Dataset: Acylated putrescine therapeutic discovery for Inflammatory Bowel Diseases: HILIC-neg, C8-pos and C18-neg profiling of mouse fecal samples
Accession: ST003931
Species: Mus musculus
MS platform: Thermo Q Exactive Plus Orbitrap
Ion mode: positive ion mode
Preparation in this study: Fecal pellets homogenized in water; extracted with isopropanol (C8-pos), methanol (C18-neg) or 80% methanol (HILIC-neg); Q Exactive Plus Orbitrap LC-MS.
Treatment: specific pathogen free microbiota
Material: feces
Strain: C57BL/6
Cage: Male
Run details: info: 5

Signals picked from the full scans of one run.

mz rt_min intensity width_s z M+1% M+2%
435.325 6.56 3.1e5 4 - - -
615.119 6.56 3.3e5 4 - - -
683.153 6.56 2.9e5 5 - - -
646.432 6.56 2.6e5 3 - - -
428.352 6.56 1.2e6 7 1 28 -
971.751 6.56 6.3e5 3 1 59 26
922.747 6.56 6.3e5 5 - - -
639.460 6.56 4.2e5 5 - - -
654.471 6.56 2.4e5 3 - - -
398.362 6.57 3.5e5 3 - - -
600.446 6.57 2.7e5 6 3 86 -
409.307 6.57 2.6e5 3 - - -
737.530 6.57 2.1e5 8 3 67 -
923.750 6.58 3.5e5 4 - - -
683.486 6.58 3.1e5 5 - - -
669.145 6.58 3.0e5 6 - - -
384.370 6.58 7.3e5 5 1 12 -
639.126 6.58 2.8e5 6 - - -
639.794 6.58 2.2e5 8 - - -
798.494 6.59 4.3e5 4 - - -
601.386 6.60 3.7e5 5 1 45 -
582.463 6.60 2.7e5 4 - - -
708.180 6.60 2.4e5 6 - - -
624.784 6.61 2.6e5 7 3 81 -
323.294 6.61 2.3e5 5 1 29 -
351.323 6.61 1.2e6 6 - - -
707.844 6.61 2.3e5 5 1 36 -
610.109 6.62 2.9e5 6 - - -
564.406 6.62 2.7e5 6 2 41 -
592.457 6.63 1.2e6 4 1 41 -
449.281 6.63 5.8e5 5 1 35 -
409.311 6.63 5.7e5 7 - - -
432.300 6.63 5.1e5 5 - - -
693.505 6.63 2.3e5 7 - - -
352.327 6.63 2.2e5 4 - - -
410.317 6.63 1.3e6 8 - - -
433.308 6.63 7.8e5 5 1 33 -
421.321 6.63 3.5e5 9 - - -
471.381 6.63 2.7e5 5 1 30 -
609.775 6.63 2.4e5 6 - - -
678.493 6.64 2.5e5 5 - - -
457.271 6.64 2.5e5 9 - - -
450.358 6.65 9.2e5 10 - - -
442.301 6.65 8.4e5 9 1 16 -
477.369 6.65 3.6e5 9 - - -
663.818 6.65 2.7e5 7 - - -
693.168 6.65 2.4e5 5 - - -
595.100 6.65 2.1e5 9 - - -
678.828 6.67 2.7e5 5 - - -
584.422 6.68 3.2e5 4 - - -
385.346 6.68 2.2e5 4 - - -
429.373 6.68 1.0e6 5 1 32 -
425.339 6.68 6.4e5 5 1 36 -
252.045 6.68 2.3e5 14 - - -
595.434 6.68 2.2e5 6 - - -
585.430 6.69 5.8e5 5 1 52 -
451.355 6.69 4.5e5 8 - - -
664.152 6.69 2.7e5 7 - - -
717.510 6.69 2.5e5 5 - - -
649.142 6.69 2.8e5 8 1 22 -
782.085 6.69 4.9e5 9 - - -
702.834 6.70 2.3e5 8 3 83 -
527.067 6.70 3.0e5 10 3 95 -
381.333 6.71 2.8e5 4 1 23 62
688.158 6.71 2.7e5 7 3 65 -
419.348 6.71 2.2e5 4 1 27 -
350.342 6.71 9.6e5 5 1 24 -
781.583 6.71 5.2e5 10 1 50 -
649.477 6.72 3.1e5 6 3 59 -
619.791 6.72 2.7e5 8 - - -
296.219 6.73 8.4e5 69 - - -
702.499 6.73 2.1e5 6 - - -
620.125 6.73 3.2e5 7 - - -
634.467 6.73 3.0e5 7 3 97 -
415.297 6.74 2.4e5 4 1 32 -
586.462 6.74 2.1e5 6 1 52 -
580.434 6.75 6.7e5 5 1 42 8
673.148 6.75 2.2e5 7 3 128 -
591.417 6.76 7.3e5 17 1 44 -
598.433 6.76 2.7e5 3 - - -
658.807 6.76 2.7e5 8 - - -
687.823 6.76 2.3e5 9 - - -
727.191 6.77 2.3e5 6 3 105 -
582.473 6.78 5.6e5 4 1 41 -
605.116 6.78 3.1e5 7 3 103 -
590.441 6.78 2.9e5 7 - - -
658.473 6.78 2.8e5 6 - - -
643.797 6.78 2.5e5 7 1 31 -
742.202 6.78 2.5e5 6 - - -
620.456 6.78 2.4e5 8 1 26 -
590.775 6.79 3.0e5 8 - - -
712.851 6.80 2.7e5 6 - - -
644.131 6.80 2.7e5 5 - - -
576.099 6.81 3.1e5 8 3 60 -
624.445 6.81 5.8e5 4 1 40 15
936.762 6.81 4.8e5 6 - - -
1053.124 6.81 2.5e5 5 2 114 -
812.510 6.81 9.6e5 6 - - -
616.405 6.81 4.5e5 6 - - -
712.515 6.81 2.6e5 7 - - -
813.513 6.83 5.4e5 6 - - -
442.368 6.83 5.0e5 4 1 35 -
608.488 6.83 4.6e5 5 1 35 -
698.174 6.83 3.4e5 7 3 64 -
667.414 6.83 3.1e5 4 1 42 -
549.410 6.83 2.8e5 10 - - -
614.447 6.83 2.2e5 6 3 103 -
736.857 6.83 2.1e5 7 - - -
567.420 6.84 1.2e6 5 - - -
424.333 6.84 1.2e6 5 - - -
615.402 6.84 1.1e6 6 - - -
447.323 6.84 7.8e5 5 1 33 -
585.430 6.84 7.8e5 5 1 42 -
463.297 6.84 4.0e5 5 1 33 -
456.383 6.84 3.8e5 4 1 27 -
661.398 6.84 3.6e5 4 1 38 -
575.765 6.84 3.1e5 9 - - -
639.438 6.84 3.1e5 4 1 35 -
937.766 6.84 3.0e5 7 - - -
477.334 6.84 2.5e5 5 1 33 -
854.630 6.84 2.1e5 7 2 89 -
423.326 6.84 1.2e6 5 - - -
433.331 6.84 7.1e5 8 1 31 -
352.357 6.84 3.1e5 4 - - -
446.315 6.84 3.1e5 5 - - -
439.320 6.84 2.8e5 5 1 31 -
811.105 6.85 5.9e5 10 2 55 -
657.433 6.85 3.9e5 4 1 42 -
697.841 6.85 3.2e5 5 - - -
561.090 6.85 3.0e5 7 - - -
832.617 6.85 2.7e5 8 1 53 -
683.165 6.86 3.1e5 7 3 109 -
561.425 6.86 2.7e5 7 - - -
810.604 6.87 6.7e5 10 - - -
668.823 6.87 3.7e5 8 3 67 -
413.378 6.87 4.9e5 4 - - -
833.119 6.87 2.3e5 8 - - -
653.814 6.88 4.1e5 7 - - -
423.344 6.88 2.3e5 4 1 33 -
692.495 6.88 2.2e5 7 - - -
453.370 6.88 7.5e5 5 - - -
722.181 6.88 2.3e5 6 - - -
546.415 6.89 5.2e5 9 3 100 -
668.489 6.89 3.5e5 6 - - -
654.483 6.89 2.8e5 7 - - -
454.373 6.89 2.7e5 4 - - -
379.318 6.89 2.1e5 4 - - -
639.473 6.90 4.5e5 8 - - -
654.148 6.90 4.3e5 7 - - -
761.214 6.90 2.4e5 6 - - -
639.807 6.92 2.7e5 8 - - -
761.549 6.92 2.2e5 7 3 78 -
639.138 6.92 4.6e5 7 1 28 -
439.354 6.93 3.5e5 5 1 29 -
463.378 6.93 3.0e5 7 - - -
625.132 6.93 3.1e5 8 - - -
624.464 6.93 4.5e5 7 3 104 -
575.670 6.93 2.2e5 5 2 36 -
564.663 6.93 2.1e5 8 - - -
610.122 6.94 4.7e5 9 3 61 -
449.154 6.95 3.4e5 58 - - -
731.863 6.95 2.7e5 6 3 122 -
485.360 6.95 2.5e5 5 1 35 -
648.469 6.95 2.2e5 8 - - -
516.478 6.97 4.6e5 4 1 35 -
717.522 6.97 4.4e5 6 - - -
419.328 6.98 6.4e5 4 1 45 -
595.447 6.98 5.3e5 8 - - -
633.794 6.98 2.3e5 7 - - -
609.787 6.98 4.5e5 8 1 29 -
400.378 6.99 1.2e6 4 1 25 -
405.334 6.99 3.3e5 3 1 23 -
682.576 6.99 3.1e5 4 - - -
428.388 6.99 2.3e5 4 - - -
883.652 7.00 2.5e5 7 2 98 -
717.188 7.00 3.1e5 7 - - -
595.781 7.00 2.9e5 7 - - -
595.112 7.01 4.3e5 9 - - -
688.505 7.01 3.3e5 7 - - -
717.856 7.01 2.6e5 7 - - -
814.526 7.01 2.9e5 4 1 51 -
393.334 7.01 2.6e5 4 - - -
634.128 7.01 2.2e5 6 - - -
617.418 7.02 3.0e5 5 1 43 -
703.181 7.02 2.9e5 7 - - -
755.560 7.02 4.1e5 5 1 58 -
399.398 7.02 2.2e5 4 - - -
421.383 7.03 1.0e6 4 1 36 7
383.331 7.03 9.0e5 5 1 28 -
687.836 7.03 4.2e5 8 3 120 -
692.468 7.03 2.8e5 5 1 43 -
973.804 7.03 2.4e5 3 1 79 34
480.278 7.03 2.2e5 5 1 28 -
565.761 7.03 8.0e5 9 1 23 -
404.410 7.03 6.6e5 4 1 27 -
702.512 7.03 3.7e5 8 3 106 -
609.435 7.03 2.7e5 3 - - -
498.288 7.03 2.4e5 5 1 33 -
840.628 7.04 4.0e5 8 - - -
732.684 7.04 3.6e5 4 1 57 -
612.193 7.04 2.2e5 5 - - -
580.437 7.04 4.7e5 7 3 87 -
767.710 7.04 3.3e5 3 1 57 -
861.638 7.04 3.3e5 8 2 88 -
488.446 7.04 3.0e5 5 1 39 -
608.432 7.05 7.2e5 4 - - -
673.495 7.05 5.8e5 8 1 9 -
411.323 7.05 3.9e5 4 1 29 -
566.096 7.05 8.0e5 10 3 53 -
589.930 7.05 2.2e5 7 - - -
601.187 7.06 2.9e5 4 - - -
780.895 7.06 2.5e5 6 3 73 -
464.410 7.06 9.4e5 4 1 36 -
839.625 7.06 7.2e5 9 2 96 -
658.820 7.06 6.1e5 8 - - -
673.161 7.06 4.9e5 8 1 44 -
505.404 7.06 4.6e5 4 1 39 -
673.830 7.06 3.8e5 7 - - -
575.422 7.06 2.7e5 4 1 33 -
371.400 7.06 5.7e5 4 1 27 -
447.383 7.06 5.1e5 4 1 29 -
362.339 7.07 1.3e6 5 1 27 -
469.365 7.07 8.2e5 5 1 29 -
934.641 7.07 7.5e5 3 1 68 20
939.596 7.07 5.0e5 4 1 55 24
780.561 7.07 2.3e5 6 - - -
658.486 7.09 5.9e5 8 - - -
644.144 7.09 7.0e5 9 1 13 -
659.154 7.09 3.9e5 7 - - -
578.923 7.09 2.7e5 5 2 87 -
590.180 7.09 2.5e5 5 - - -
697.167 7.09 2.2e5 5 - - -
506.399 7.10 3.0e5 3 - - -
765.885 7.10 2.3e5 7 3 143 -
409.346 7.10 4.9e5 5 - - -
362.287 7.10 3.0e5 4 1 26 -
643.810 7.11 6.6e5 8 - - -
579.173 7.11 2.6e5 7 - - -
503.301 7.11 2.2e5 11 - - -
956.698 7.11 2.1e5 7 2 95 -
682.492 7.12 2.3e5 6 - - -
935.187 7.12 2.3e5 6 1 29 -
629.469 7.12 8.2e5 7 - - -
498.346 7.12 3.5e5 10 1 38 -
751.210 7.12 3.3e5 5 3 111 -
630.138 7.12 2.2e5 6 - - -
644.479 7.13 4.3e5 7 - - -
567.916 7.13 2.3e5 7 - - -
629.803 7.13 4.2e5 8 - - -
568.167 7.13 2.7e5 6 2 45 -
736.869 7.14 4.4e5 7 3 71 -
467.386 7.14 8.3e5 4 1 44 -
629.135 7.14 6.6e5 8 - - -
934.685 7.14 2.3e5 7 1 66 -
688.551 7.14 5.3e5 4 1 49 11
462.430 7.14 3.1e5 4 1 38 -
913.174 7.15 3.7e5 7 - - -
430.425 7.15 2.6e5 4 1 39 -
637.710 7.15 2.2e5 6 - - -
399.383 7.15 1.1e6 4 1 26 -
614.794 7.15 6.9e5 8 - - -
736.534 7.15 3.6e5 7 1 40 -
557.160 7.15 2.6e5 8 2 41 -
397.415 7.16 6.1e5 4 1 26 -
722.528 7.16 3.4e5 8 - - -
545.903 7.16 2.9e5 7 - - -
615.128 7.17 3.9e5 9 - - -
912.672 7.17 2.7e5 7 1 65 -
614.459 7.17 7.7e5 9 - - -
453.370 7.17 5.3e5 14 - - -
722.193 7.17 5.3e5 8 1 12 -
600.118 7.18 6.9e5 9 - - -
556.909 7.18 2.2e5 7 - - -
891.161 7.18 3.4e5 8 1 25 -
546.154 7.18 2.6e5 7 - - -
534.896 7.18 2.3e5 8 2 73 -
708.187 7.18 2.3e5 6 - - -
620.411 7.19 4.9e5 5 - - -
721.859 7.19 4.6e5 7 1 42 -
707.852 7.19 3.8e5 7 - - -
722.681 7.19 3.0e5 4 1 60 -
443.400 7.19 2.9e5 4 - - -
626.453 7.19 2.5e5 6 - - -
693.177 7.19 4.7e5 7 - - -
791.667 7.19 3.7e5 3 1 61 -
615.697 7.19 3.1e5 4 - - -
626.704 7.19 2.5e5 6 2 38 -
769.685 7.20 3.7e5 3 1 50 19
744.663 7.20 2.9e5 4 - - -
638.465 7.20 2.2e5 6 - - -
416.388 7.20 1.1e6 4 1 34 -
868.646 7.20 7.9e5 10 - - -
397.367 7.20 3.2e5 3 - - -
423.302 7.20 2.8e5 4 - - -
693.510 7.20 2.2e5 10 - - -
621.413 7.20 2.2e5 4 - - -
707.183 7.21 5.4e5 8 3 130 -
453.334 7.21 3.6e5 4 1 26 -
890.659 7.21 3.4e5 10 - - -
604.691 7.21 3.1e5 5 2 41 -
615.442 7.21 2.3e5 5 - - -
535.147 7.21 2.4e5 6 - - -
869.148 7.22 8.2e5 10 - - -
524.141 7.22 2.6e5 7 - - -
585.444 7.22 1.1e6 10 3 62 -
692.843 7.22 7.1e5 8 - - -
599.784 7.22 6.5e5 9 - - -
419.328 7.22 3.1e5 4 - - -
677.833 7.23 7.2e5 8 - - -
397.382 7.23 2.9e5 4 1 31 -
582.928 7.23 2.8e5 6 - - -
569.416 7.23 4.7e5 3 1 38 -
869.649 7.23 4.2e5 9 1 18 -
785.567 7.23 3.6e5 7 - - -
564.462 7.23 2.5e5 5 1 34 -
561.415 7.23 2.4e5 4 - - -
615.948 7.23 2.4e5 7 - - -
678.167 7.24 8.3e5 8 1 9 -
692.508 7.24 6.6e5 8 - - -
585.109 7.25 1.2e6 10 - - -
593.684 7.25 3.3e5 7 - - -
604.941 7.25 2.6e5 6 - - -
785.901 7.25 2.4e5 7 - - -
678.836 7.25 2.8e5 7 - - -
582.677 7.26 3.5e5 7 2 37 -
785.233 7.26 2.8e5 7 1 49 -
678.502 7.26 5.2e5 7 - - -
593.434 7.26 2.5e5 6 2 99 -
663.493 7.26 8.8e5 9 3 72 -
388.303 7.26 5.2e5 5 1 30 -
682.447 7.27 3.3e5 4 - - -
485.339 7.27 2.3e5 3 1 32 -
478.425 7.27 6.8e5 4 1 37 -
599.446 7.28 1.3e6 8 1 54 11
663.158 7.28 7.8e5 8 - - -
653.454 7.28 6.0e5 7 1 49 15
770.557 7.28 3.0e5 8 3 139 -
582.426 7.28 2.9e5 6 - - -
648.816 7.29 9.3e5 9 3 67 -
416.373 7.29 3.0e5 4 - - -
379.354 7.29 6.5e5 4 1 26 -
741.541 7.30 5.9e5 7 - - -
560.414 7.30 3.5e5 6 - - -
672.823 7.30 2.2e5 8 3 72 -
447.347 7.30 9.8e5 6 1 33 -
469.330 7.30 5.3e5 4 1 26 -
688.551 7.30 2.4e5 4 1 44 -
963.706 7.30 2.4e5 8 2 112 -
445.367 7.30 2.2e5 5 1 31 -
560.664 7.30 4.0e5 6 - - -
755.882 7.30 3.9e5 7 3 127 -
648.482 7.31 8.8e5 8 - - -
560.915 7.31 2.5e5 7 - - -
571.671 7.32 4.4e5 7 - - -
571.420 7.32 3.1e5 8 2 76 -
664.551 7.32 2.1e5 4 1 53 -
741.875 7.33 4.3e5 6 - - -
770.678 7.33 3.0e5 4 1 55 22
431.329 7.33 2.2e5 4 - - -
442.404 7.33 1.2e6 4 1 34 -
633.807 7.33 9.9e5 9 3 96 -
919.680 7.33 3.8e5 9 - - -
641.214 7.33 2.5e5 7 - - -
741.206 7.34 5.6e5 7 1 32 -
646.426 7.34 5.6e5 4 1 43 -
843.699 7.34 4.1e5 3 1 58 20
449.318 7.34 3.8e5 4 1 38 -
469.415 7.34 3.3e5 3 1 40 -
941.693 7.34 2.9e5 7 2 114 -
748.696 7.34 2.5e5 5 1 61 26
641.465 7.34 2.2e5 6 - - -
619.800 7.34 5.4e5 9 - - -
821.717 7.34 2.7e5 3 1 64 -
634.810 7.34 2.9e5 8 - - -
620.135 7.34 2.7e5 8 - - -
618.950 7.34 2.7e5 7 - - -
920.683 7.34 2.5e5 7 - - -
549.908 7.34 2.3e5 7 - - -
630.459 7.34 2.2e5 6 - - -
726.531 7.35 6.2e5 7 3 121 -
630.208 7.35 3.2e5 7 - - -
711.855 7.36 7.6e5 8 3 120 -
549.658 7.36 3.6e5 6 - - -
447.381 7.36 2.6e5 4 1 30 -
727.534 7.36 2.2e5 8 - - -
920.182 7.37 3.9e5 9 - - -
538.902 7.37 2.4e5 7 - - -
619.131 7.37 8.7e5 10 3 101 -
549.408 7.37 4.0e5 8 1 23 -
538.651 7.37 3.5e5 8 - - -
712.859 7.37 2.9e5 7 - - -
819.590 7.37 2.4e5 9 - - -
569.434 7.38 9.4e5 6 - - -
619.201 7.38 3.5e5 6 - - -
402.349 7.38 3.3e5 4 - - -
591.417 7.38 6.4e5 5 - - -
629.957 7.38 2.1e5 8 - - -
538.400 7.38 2.8e5 7 - - -
570.438 7.39 3.7e5 6 - - -
597.439 7.39 3.3e5 6 - - -
